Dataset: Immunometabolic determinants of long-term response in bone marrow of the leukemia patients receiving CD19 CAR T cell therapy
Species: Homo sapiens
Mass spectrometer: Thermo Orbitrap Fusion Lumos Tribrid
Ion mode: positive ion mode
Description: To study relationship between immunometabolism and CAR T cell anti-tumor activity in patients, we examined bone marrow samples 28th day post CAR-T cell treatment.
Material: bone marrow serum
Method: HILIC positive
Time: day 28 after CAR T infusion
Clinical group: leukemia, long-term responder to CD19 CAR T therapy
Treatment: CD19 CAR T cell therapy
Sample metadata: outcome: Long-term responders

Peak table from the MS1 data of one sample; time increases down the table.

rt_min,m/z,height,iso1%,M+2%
7.22,220.0297,3.1e5,-,-
7.22,162.0760,2.5e5,-,-
7.22,306.2000,2.3e5,-,-
7.22,218.0923,1.9e5,-,-
7.22,244.0726,1.7e5,-,-
7.23,196.0231,1.3e6,4,7
7.23,156.0767,9.1e5,-,-
7.23,242.0773,6.4e5,-,-
7.23,98.0349,3.7e5,-,-
7.23,295.0957,3.5e5,-,-
7.23,337.1091,2.3e5,-,-
7.23,307.1853,2.2e5,-,-
7.24,79.1247,1.2e6,11,24
7.24,360.1123,6.0e5,-,-
7.24,80.9477,4.0e5,-,-
7.24,162.9067,3.7e5,-,-
7.24,115.0614,3.4e5,-,-
7.24,83.0682,3.4e5,-,-
7.24,127.1334,3.3e5,-,-
7.24,329.1673,2.9e5,-,-
7.24,244.0792,2.5e5,-,-
7.25,140.0682,4.6e5,-,-
7.25,200.0407,1.9e5,-,-
7.25,408.3079,1.7e5,-,-
7.26,182.0813,1.2e6,-,-
7.26,128.9535,5.6e5,-,-
7.26,226.9881,4.6e5,-,-
7.26,133.9825,3.6e5,-,-
7.26,186.0743,3.5e5,-,-
7.26,136.0757,2.4e5,-,-
7.26,313.2350,2.1e5,-,-
7.28,490.0622,1.9e6,-,-
7.28,284.9723,1.3e6,-,-
7.28,292.9601,7.7e5,-,-
7.28,174.0502,5.7e5,-,-
7.28,308.0487,5.4e5,-,-
7.28,70.0651,4.6e5,-,-
7.29,366.0368,1.5e6,-,-
7.29,652.0526,1.4e6,-,-
7.29,141.9988,1.3e6,-,-
7.29,104.9859,7.2e5,-,-
7.29,448.0400,6.5e5,-,-
7.30,104.9878,1.8e6,-,-
7.30,273.8012,5.8e5,-,-
7.31,244.9540,1.4e6,-,-
7.32,418.9892,9.6e5,-,-
7.32,108.2526,7.2e5,-,-
7.32,128.7513,5.8e5,-,-
7.32,246.9512,5.6e5,-,-
7.33,128.7537,4.2e5,-,-
7.34,173.0785,1.0e6,-,-
7.35,87.7497,1.0e6,-,-
7.35,87.7513,8.2e5,-,-
7.35,146.0189,5.2e5,-,-
7.36,257.1628,1.0e6,-,-
7.36,108.2505,8.4e5,-,-
7.36,336.9860,7.4e5,-,-
7.37,638.0128,1.3e6,60,-
7.37,514.9626,1.2e6,-,-
7.37,761.5182,8.9e5,-,-
7.37,283.0140,8.7e5,-,-
7.38,148.0040,1.5e6,-,-
7.39,178.2903,1.6e6,-,-
7.39,165.0134,1.6e6,-,-
7.40,297.9888,9.1e5,-,-
7.40,133.9824,7.6e5,-,-
7.40,116.9923,6.4e5,-,-
7.42,98.0576,3.1e5,-,-
7.43,160.0345,1.6e6,-,-
7.43,580.1155,4.5e5,-,-
7.43,456.9659,3.6e5,-,-
7.43,244.0536,1.8e5,-,-
7.44,128.9535,7.7e5,-,-
7.44,326.0562,5.8e5,-,-
7.44,366.9752,5.4e5,-,-
7.44,406.0439,4.3e5,-,-
7.44,242.0376,4.0e5,-,-
7.44,488.0468,3.9e5,-,-
7.44,490.9634,3.5e5,-,-
7.44,326.9570,3.3e5,-,-
7.44,171.1036,2.0e5,-,-
7.44,463.0148,2.0e5,-,-
7.45,420.0232,1.7e6,-,-
7.45,292.9600,1.1e6,-,-
7.45,502.0260,1.1e6,-,-
7.45,374.9627,6.7e5,-,-
7.45,408.9602,6.4e5,-,-
7.45,584.0297,6.1e5,-,-
7.45,556.9956,5.7e5,-,-
7.45,202.9693,5.3e5,-,-
7.45,195.9956,4.7e5,-,-
7.45,448.9788,3.9e5,-,-
7.45,277.9987,3.7e5,-,-
7.45,681.0210,7.7e5,-,-
7.45,538.9686,2.6e5,-,-
7.45,399.1483,2.3e5,-,-
7.45,180.0492,2.0e5,-,-
7.47,518.0195,7.3e5,-,-
7.47,340.0293,7.0e5,-,-
7.47,601.0291,6.4e5,-,-
